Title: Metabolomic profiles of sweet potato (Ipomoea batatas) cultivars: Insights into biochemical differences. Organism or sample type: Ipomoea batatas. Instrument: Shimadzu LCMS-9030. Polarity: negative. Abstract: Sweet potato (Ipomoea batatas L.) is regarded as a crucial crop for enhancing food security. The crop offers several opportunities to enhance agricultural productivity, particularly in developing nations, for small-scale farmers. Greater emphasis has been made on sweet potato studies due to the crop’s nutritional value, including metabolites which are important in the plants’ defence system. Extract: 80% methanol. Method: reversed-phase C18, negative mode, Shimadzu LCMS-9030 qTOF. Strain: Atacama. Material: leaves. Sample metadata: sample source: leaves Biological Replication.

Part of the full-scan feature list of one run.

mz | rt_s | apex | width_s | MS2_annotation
262.9302 | 31 | 6.2e3 | 2 |
387.9408 | 31 | 2.5e4 | 2 |
542.9024 | 31 | 4.9e3 | 2 |
386.9396 | 31 | 5.0e4 | 2 |
388.9383 | 31 | 2.7e4 | 2 |
472.9252 | 31 | 2.0e4 | 2 |
426.9213 | 31 | 1.6e4 | 2 |
474.9239 | 31 | 1.5e4 | 2 |
473.9266 | 31 | 1.2e4 | 2 |
500.9201 | 31 | 1.1e4 | 2 |
427.9218 | 31 | 9.5e3 | 2 |
358.9445 | 31 | 8.8e3 | 2 |
502.9188 | 31 | 7.7e3 | 2 |
501.9216 | 31 | 6.0e3 | 2 |
540.9034 | 31 | 4.9e3 | 2 |
428.9191 | 31 | 1.2e4 | 2 |
360.9431 | 31 | 4.9e3 | 2 |
512.9058 | 32 | 5.2e3 | 1 |
442.9059 | 32 | 8.0e3 | 1 |
556.8854 | 32 | 6.1e3 | 1 |
558.8838 | 32 | 5.5e3 | 1 |
557.8863 | 32 | 5.4e3 | 1 |
272.9589 | 32 | 1.3e5 | 2 |
244.9639 | 32 | 2.5e4 | 2 |
554.8625 | 33 | 8.9e3 | 1 |
424.9077 | 33 | 5.5e3 | 1 |
158.9783 | 33 | 3.0e4 | 3 |
440.8821 | 33 | 2.4e4 | 1 |
382.1361 | 33 | 4.9e3 | 2 |
524.8437 | 33 | 7.1e3 | 1 |
242.9398 | 33 | 1.4e4 | 1 |
394.8896 | 33 | 6.3e3 | 1 |
226.9660 | 33 | 5.0e3 | 1 |
371.0464 | 33 | 4.8e3 | 1 |
410.8631 | 33 | 1.3e4 | 1 |
326.9013 | 33 | 1.3e4 | 2 |
128.9591 | 34 | 8.0e3 | 2 |
461.1518 | 35 | 1.1e4 | 3 |
225.0615 | 35 | 1.3e4 | 9 |
471.0763 | 35 | 8.5e3 | 2 |
387.1147 | 35 | 4.0e4 | 2 |
341.1092 | 35 | 1.7e4 | 2 |
275.0173 | 35 | 8.0e3 | 1 |
161.0452 | 35 | 6.1e3 | 7 |
179.0558 | 36 | 2.5e4 | 7 |
371.1199 | 36 | 3.0e4 | 2 |
421.0758 | 36 | 8.7e4 | 2 | C17H18NaO11-
405.1024 | 36 | 2.4e4 | 2 |
292.0077 | 36 | 1.4e4 | 3 |
215.0326 | 36 | 1.1e4 | 6 |
607.2099 | 36 | 8.2e3 | 4 |
437.0708 | 36 | 5.2e3 | 3 |
533.1730 | 37 | 1.3e5 | 4 |
379.0838 | 37 | 1.1e4 | 5 |
365.0744 | 37 | 6.0e3 | 6 |
404.1049 | 37 | 2.1e4 | 5 |
383.1199 | 38 | 1.2e5 | 5 | C14H23O12-
165.0400 | 38 | 8.7e3 | 6 |
363.0338 | 38 | 6.3e3 | 6 |
191.0562 | 38 | 2.6e5 | 8 | C7H11O6-
377.0859 | 38 | 2.7e4 | 7 |
207.0508 | 39 | 2.4e4 | 7 |
383.0834 | 39 | 2.1e4 | 6 |
133.0138 | 39 | 3.6e4 | 7 |
391.1058 | 39 | 1.2e4 | 4 |
185.0218 | 39 | 1.5e4 | 8 |
527.1390 | 39 | 1.1e4 | 6 |
115.0032 | 39 | 5.7e3 | 6 |
267.0721 | 39 | 4.8e3 | 7 |
435.1262 | 39 | 4.7e3 | 6 |
317.0549 | 40 | 1.2e4 | 17 |
111.0083 | 41 | 2.5e4 | 9 |
333.0626 | 41 | 4.7e3 | 5 |
192.0232 | 41 | 1.8e4 | 9 |
421.0398 | 42 | 8.1e3 | 13 |
203.0195 | 43 | 4.9e3 | 12 |
193.0251 | 43 | 4.8e3 | 9 |
191.0197 | 43 | 1.9e5 | 11 | C6H7O7-
458.9589 | 43 | 8.6e3 | 7 |
442.9799 | 43 | 4.9e3 | 8 |
173.0089 | 44 | 1.1e4 | 11 |
421.0031 | 44 | 2.1e4 | 7 |
405.0258 | 44 | 6.9e3 | 7 |
205.0352 | 46 | 5.2e3 | 13 |
439.0783 | 48 | 1.0e4 | 15 |
369.0831 | 53 | 1.2e4 | 13 |
371.0985 | 56 | 1.1e4 | 14 | C16H19O10-
448.0320 | 56 | 8.4e3 | 12 |
159.0296 | 57 | 6.7e3 | 9 |
429.0889 | 62 | 6.4e3 | 13 |
164.0714 | 66 | 6.0e3 | 8 |
299.0774 | 74 | 4.8e3 | 11 |
503.1413 | 75 | 6.8e3 | 12 |
369.0832 | 77 | 3.0e4 | 19 | C16H17O10-
301.0566 | 77 | 1.7e4 | 17 | C12H13O9-
745.1517 | 86 | 6.4e3 | 2 |
370.0866 | 86 | 5.7e3 | 20 |
745.1463 | 88 | 7.7e3 | 15 | C22H37N2O24S-
723.1793 | 88 | 1.1e4 | 11 |
760.0965 | 89 | 5.9e3 | 15 |
707.1843 | 89 | 7.1e4 | 12 | C32H35O18-
453.0136 | 90 | 1.8e4 | 19 |
730.1697 | 90 | 1.0e4 | 15 |
761.1016 | 90 | 5.2e3 | 15 |
353.0883 | 90 | 4.5e5 | 18 |
451.0570 | 90 | 1.3e4 | 17 |
178.9910 | 91 | 5.1e3 | 2 |
729.1663 | 91 | 2.8e4 | 15 | C32H34NaO18-
772.0964 | 91 | 7.1e3 | 17 |
178.9950 | 92 | 5.0e3 | 8 |
454.0159 | 92 | 4.9e3 | 19 |
366.0214 | 93 | 4.8e3 | 9 |
375.0702 | 93 | 2.7e4 | 21 |
365.0184 | 93 | 2.9e4 | 12 |
285.0618 | 103 | 9.8e3 | 10 |
341.0882 | 104 | 2.4e4 | 15 |
365.0020 | 104 | 1.1e4 | 12 |
137.0240 | 109 | 1.0e4 | 10 |
503.1414 | 109 | 5.1e3 | 23 |
311.0775 | 115 | 1.8e4 | 14 | C14H15O8-
707.1840 | 135 | 8.0e3 | 9 | C32H35O18-
375.0702 | 135 | 7.6e3 | 17 |
354.0915 | 135 | 2.9e4 | 15 |
353.0881 | 136 | 1.5e5 | 16 | C16H17O9-
723.1791 | 137 | 5.8e3 | 10 |
723.1791 | 138 | 5.8e3 | 10 |
120.9961 | 139 | 7.6e3 | 15 |
655.1350 | 140 | 4.7e3 | 9 |
207.0509 | 140 | 1.3e4 | 19 |
369.0831 | 140 | 5.6e4 | 20 | C16H17O10-
285.0439 | 141 | 1.7e4 | 14 |
307.0259 | 141 | 4.6e3 | 16 |
437.0706 | 141 | 7.3e3 | 22 | C17H18NaO12-
417.1044 | 161 | 5.4e3 | 14 |
343.1033 | 169 | 6.3e3 | 13 |
341.0880 | 170 | 1.7e4 | 10 |
247.0221 | 172 | 4.8e3 | 5 |
411.9892 | 173 | 2.4e4 | 5 |
359.0773 | 174 | 1.6e4 | 6 |
179.0349 | 174 | 2.5e5 | 16 |
367.0638 | 174 | 1.4e4 | 5 |
135.0447 | 174 | 4.6e4 | 16 | C8H7O2-
375.0701 | 175 | 1.2e4 | 12 |
421.0755 | 175 | 1.3e4 | 6 |
135.0112 | 175 | 7.5e3 | 9 |
586.0424 | 176 | 1.2e4 | 12 |
541.1172 | 177 | 5.0e3 | 11 |
353.0126 | 179 | 6.0e3 | 2 |
745.1370 | 179 | 5.7e3 | 24 |
435.0703 | 181 | 6.6e3 | 27 |
533.1305 | 182 | 5.1e3 | 11 | C25H25O13-
353.0187 | 186 | 1.1e4 | 2 |
192.0594 | 187 | 5.0e3 | 22 |
729.1662 | 187 | 7.5e4 | 24 | C32H34NaO18-
730.1695 | 188 | 2.7e4 | 24 |
451.0576 | 189 | 2.1e4 | 21 |
353.5299 | 189 | 6.4e3 | 19 |
353.0884 | 190 | 6.1e5 | 28 |
191.0559 | 190 | 4.7e4 | 23 | C7H11O6-
708.9578 | 190 | 4.6e3 | 3 |
356.0982 | 190 | 5.2e3 | 24 |
353.4838 | 190 | 5.0e3 | 10 |
707.1845 | 191 | 6.7e5 | 22 | C32H35O18-
707.7438 | 191 | 4.6e3 | 11 |
711.1945 | 191 | 4.7e3 | 16 |
353.0147 | 191 | 1.5e4 | 9 |
727.1733 | 191 | 7.2e3 | 19 |
173.0452 | 192 | 1.4e4 | 21 |
731.1714 | 192 | 8.9e3 | 24 |
353.3315 | 192 | 5.1e3 | 20 |
760.0959 | 192 | 1.8e4 | 21 |
355.0937 | 192 | 3.6e4 | 24 |
707.2308 | 193 | 3.1e4 | 10 |
707.2601 | 193 | 1.6e4 | 10 |
353.5090 | 193 | 5.1e3 | 22 |
707.7781 | 193 | 4.6e3 | 10 |
707.3246 | 193 | 6.8e3 | 8 |
707.3896 | 193 | 4.8e3 | 10 |
710.1927 | 193 | 2.3e4 | 16 |
191.0119 | 195 | 9.9e3 | 4 |
705.1685 | 195 | 6.5e3 | 17 | C32H33O18-
453.0133 | 200 | 4.6e3 | 22 |
375.0701 | 200 | 1.5e4 | 10 |
421.0758 | 201 | 1.3e4 | 10 | C17H18NaO11-
191.0188 | 202 | 4.8e3 | 3 |
399.0985 | 203 | 7.1e3 | 6 |
329.0913 | 204 | 6.5e3 | 6 |
695.1837 | 205 | 5.1e3 | 4 |
341.0889 | 207 | 2.0e4 | 6 |
711.1581 | 207 | 4.6e3 | 3 |
369.0832 | 208 | 3.8e4 | 3 | C16H17O10-
297.0630 | 208 | 6.0e3 | 3 |
465.0174 | 208 | 1.1e4 | 11 |
292.0829 | 208 | 4.9e3 | 4 |
471.0976 | 208 | 9.1e3 | 4 |
543.0459 | 208 | 1.9e4 | 4 |
662.1308 | 209 | 5.0e3 | 5 |
327.0522 | 209 | 8.4e3 | 4 |
625.1422 | 210 | 1.5e4 | 6 | C27H29O17-
363.0759 | 210 | 5.1e3 | 5 |
659.1662 | 210 | 2.4e4 | 4 |
931.2203 | 211 | 1.2e4 | 4 |
633.1303 | 211 | 1.1e4 | 4 |
305.0704 | 211 | 3.7e5 | 6 |
837.1932 | 211 | 6.5e4 | 10 |
681.1485 | 211 | 1.3e4 | 4 |
979.2380 | 211 | 9.8e3 | 4 |
933.2298 | 211 | 5.4e3 | 4 |
191.0560 | 212 | 2.4e4 | 6 |
707.1842 | 212 | 1.1e5 | 4 | C32H35O18-
836.1843 | 212 | 1.1e4 | 11 |
353.0883 | 213 | 4.0e5 | 6 |
729.1661 | 213 | 1.5e4 | 5 |
951.2433 | 213 | 7.1e3 | 5 |
191.0145 | 213 | 8.8e3 | 6 |
663.1401 | 213 | 2.4e4 | 4 |
335.0776 | 213 | 5.4e3 | 9 |
711.1581 | 214 | 2.2e4 | 4 |
313.0718 | 214 | 5.7e3 | 5 | C17H13O6-
406.1660 | 215 | 1.3e4 | 5 |
337.0932 | 215 | 1.6e4 | 5 | 4-P-Coumaroylquinic acid, C16H18O8 [M-H]-
547.1105 | 215 | 1.0e4 | 6 | C25H23O14-
885.2112 | 216 | 1.8e4 | 6 |
292.0828 | 216 | 1.3e4 | 6 | C14H14NO6-
465.1444 | 216 | 7.6e3 | 5 |
824.2062 | 217 | 4.7e3 | 4 |
705.1682 | 217 | 6.6e3 | 6 |
383.0990 | 217 | 5.3e3 | 5 |
868.2044 | 217 | 8.5e3 | 13 |
434.1043 | 217 | 8.0e3 | 8 |
805.1307 | 217 | 6.0e3 | 4 |
869.2157 | 217 | 2.7e4 | 11 | C41H41O21-
531.1154 | 218 | 3.4e5 | 10 | C25H23O13-
273.0077 | 218 | 1.1e4 | 5 |
433.0970 | 218 | 5.3e3 | 7 |
867.2009 | 219 | 1.7e4 | 13 |
487.1258 | 219 | 1.3e4 | 4 | C24H23O11-
387.1665 | 219 | 1.1e5 | 4 |
873.2194 | 219 | 1.1e4 | 7 |
341.0912 | 220 | 1.8e4 | 5 |
533.1273 | 220 | 5.4e4 | 10 |
771.1900 | 220 | 2.1e4 | 4 |
643.0446 | 220 | 1.0e4 | 5 |
239.0595 | 220 | 8.2e3 | 4 |
553.0976 | 220 | 7.7e3 | 8 |
307.0780 | 220 | 4.8e3 | 1 |
871.2221 | 221 | 4.7e3 | 11 |
371.0781 | 221 | 1.9e4 | 4 | C19H15O8-
534.1317 | 221 | 1.4e4 | 10 |
365.0518 | 221 | 6.0e3 | 5 |
371.0983 | 221 | 1.0e4 | 4 |
739.1896 | 221 | 6.6e3 | 4 |
547.1453 | 221 | 6.6e3 | 2 |
367.1040 | 221 | 4.5e4 | 5 |
307.0841 | 221 | 5.0e3 | 3 |
369.0832 | 222 | 9.9e3 | 5 |
899.2266 | 222 | 6.6e3 | 8 |
993.2533 | 222 | 7.9e3 | 3 |
661.1196 | 222 | 4.9e3 | 5 |
676.1467 | 222 | 2.2e4 | 5 |
161.0817 | 222 | 5.7e3 | 4 |
678.1541 | 222 | 4.6e3 | 5 |
625.1423 | 223 | 1.8e5 | 4 |
979.2361 | 223 | 5.8e3 | 5 |
820.1897 | 223 | 1.7e4 | 5 |
337.0931 | 223 | 8.0e3 | 4 |
385.1145 | 223 | 5.9e3 | 4 |
998.2166 | 223 | 1.5e4 | 7 |
595.0775 | 224 | 1.0e4 | 5 |
709.1427 | 224 | 7.3e3 | 5 |
431.1931 | 224 | 1.2e4 | 3 |
561.1259 | 224 | 7.3e3 | 8 |
563.1410 | 224 | 5.5e3 | 5 |
514.1130 | 224 | 9.3e3 | 4 |
313.0720 | 224 | 6.8e3 | 4 |
677.1700 | 225 | 1.4e4 | 3 | C31H33O17-
547.1373 | 225 | 1.3e4 | 4 |
725.1737 | 225 | 6.6e3 | 6 |
545.1310 | 225 | 5.3e3 | 3 |
665.1657 | 225 | 5.2e3 | 2 |
395.1927 | 225 | 2.2e4 | 3 |
515.6259 | 225 | 1.0e4 | 13 |
663.1375 | 225 | 6.7e3 | 2 |
514.6146 | 225 | 6.0e3 | 3 |
487.1255 | 225 | 1.3e4 | 3 |
889.1860 | 225 | 4.7e3 | 2 |
403.0676 | 225 | 7.0e3 | 2 |
393.0388 | 225 | 5.7e3 | 2 |
498.1196 | 225 | 1.2e4 | 3 |
821.1950 | 225 | 9.8e3 | 6 |
493.0999 | 225 | 6.3e3 | 3 |
694.1509 | 226 | 3.9e4 | 8 |
537.1029 | 226 | 6.8e3 | 2 |
873.1908 | 226 | 1.0e4 | 3 |
597.1022 | 227 | 8.9e3 | 10 |
627.1115 | 227 | 4.7e3 | 10 |
613.0923 | 227 | 1.4e4 | 11 |
515.0131 | 227 | 8.0e3 | 3 |
515.2406 | 227 | 1.2e4 | 3 |
353.0121 | 227 | 6.5e3 | 2 |
516.6265 | 227 | 6.2e3 | 2 |
515.6826 | 228 | 4.6e3 | 4 |
353.0883 | 229 | 5.1e4 | 8 |
191.0561 | 229 | 9.6e3 | 6 |
897.1212 | 230 | 1.5e5 | 5 |
557.0616 | 230 | 9.8e3 | 4 | C22H21O15S-
627.0497 | 230 | 1.9e4 | 9 |
301.0355 | 230 | 1.3e4 | 4 |
887.2061 | 230 | 2.1e4 | 3 |
957.2497 | 230 | 7.9e3 | 5 |
441.1233 | 230 | 6.0e3 | 4 |
693.1475 | 231 | 1.0e5 | 9 | C34H29O16-
380.9927 | 231 | 4.9e4 | 4 |
753.0784 | 231 | 3.9e4 | 3 |
509.1344 | 231 | 2.0e4 | 9 |
543.0461 | 231 | 5.6e3 | 4 |
483.0070 | 231 | 6.0e3 | 4 |
609.1465 | 231 | 9.1e3 | 5 |
979.2170 | 231 | 7.9e3 | 4 |
811.1934 | 231 | 4.7e3 | 3 |
371.0778 | 231 | 3.1e4 | 4 |
463.0891 | 232 | 3.2e4 | 9 |
955.2351 | 232 | 9.9e3 | 6 |
321.0654 | 232 | 5.6e3 | 5 |
353.0100 | 233 | 1.7e4 | 6 |
515.6828 | 233 | 8.1e3 | 4 |
515.6524 | 233 | 7.0e3 | 11 |
515.7329 | 233 | 6.3e3 | 6 |
515.8093 | 233 | 6.2e3 | 10 |
515.4137 | 233 | 6.0e3 | 12 |
515.5700 | 233 | 6.0e3 | 7 |
515.4857 | 233 | 5.2e3 | 11 |
515.7840 | 233 | 5.0e3 | 8 |
515.9661 | 233 | 5.0e3 | 12 |
515.1209 | 233 | 7.3e5 | 17 | C25H23O12-
515.7104 | 233 | 6.5e3 | 11 |
515.8596 | 233 | 4.7e3 | 5 |
515.8855 | 233 | 4.9e3 | 11 |
515.5980 | 234 | 7.5e3 | 12 |
515.7616 | 234 | 6.0e3 | 11 |
516.7173 | 234 | 4.9e3 | 7 |
516.0743 | 234 | 4.7e3 | 4 |
518.1294 | 234 | 1.5e4 | 14 |
821.1088 | 235 | 8.2e3 | 3 |
777.1720 | 235 | 5.8e3 | 4 |
921.2153 | 235 | 4.4e4 | 4 |
608.1353 | 235 | 5.7e3 | 5 |
965.2778 | 235 | 5.4e3 | 5 |
607.1316 | 236 | 1.8e4 | 5 |
505.0997 | 236 | 1.7e4 | 6 |
549.0897 | 236 | 7.1e3 | 6 |
304.9798 | 236 | 3.4e4 | 4 | C10H9O7S2-
225.0229 | 236 | 4.7e3 | 4 |
953.2206 | 237 | 1.5e4 | 5 |
323.0809 | 237 | 9.5e3 | 4 |
405.0868 | 237 | 8.3e4 | 4 | C16H21O10S-
325.0965 | 237 | 1.7e4 | 5 |
134.0037 | 237 | 6.0e3 | 1 |
721.1780 | 237 | 5.6e3 | 4 |
451.0713 | 238 | 2.9e4 | 4 |
387.1092 | 238 | 2.1e4 | 5 |
695.1609 | 238 | 2.0e4 | 7 | C34H31O16-
441.1442 | 238 | 1.1e4 | 4 |
967.2000 | 238 | 8.9e3 | 4 |
503.1227 | 238 | 6.2e3 | 5 |
437.0920 | 238 | 7.8e4 | 4 |
193.0745 | 238 | 4.6e4 | 6 |
649.1576 | 238 | 2.7e4 | 8 |
549.1990 | 238 | 1.9e4 | 5 | C27H33O12-
449.1495 | 238 | 1.6e4 | 4 |
545.1310 | 238 | 7.8e3 | 20 |
132.9949 | 238 | 5.4e3 | 2 |
193.3949 | 238 | 5.1e3 | 3 |
193.3759 | 238 | 4.9e3 | 6 |
193.0510 | 238 | 3.5e5 | 10 |
194.0540 | 238 | 9.9e4 | 7 |
133.0292 | 238 | 1.2e4 | 6 |
193.3429 | 238 | 5.4e3 | 6 |
263.0959 | 238 | 1.1e4 | 4 |
236.9791 | 238 | 6.1e3 | 21 |
193.3610 | 238 | 5.8e3 | 5 |
499.1256 | 239 | 3.5e4 | 4 | C25H23O11-
461.1098 | 239 | 1.3e4 | 5 |
912.1403 | 239 | 9.9e3 | 5 |
708.1669 | 239 | 8.1e3 | 19 |
134.0362 | 239 | 4.7e3 | 6 |
395.0085 | 239 | 6.5e4 | 4 | C16H11O10S-
527.0511 | 239 | 3.1e4 | 4 |
161.0242 | 239 | 1.1e4 | 6 |
529.1361 | 239 | 1.8e4 | 6 |
551.1202 | 239 | 7.1e3 | 5 |
335.0347 | 239 | 6.7e3 | 5 |
313.0721 | 239 | 5.0e3 | 6 |
911.1371 | 239 | 2.2e4 | 5 |
447.0940 | 239 | 1.1e4 | 6 |
265.0752 | 239 | 7.2e3 | 4 |
533.0975 | 239 | 5.3e3 | 4 |
451.1649 | 240 | 2.0e4 | 4 |
327.0881 | 240 | 1.2e4 | 5 |
510.9633 | 240 | 5.4e3 | 50 |
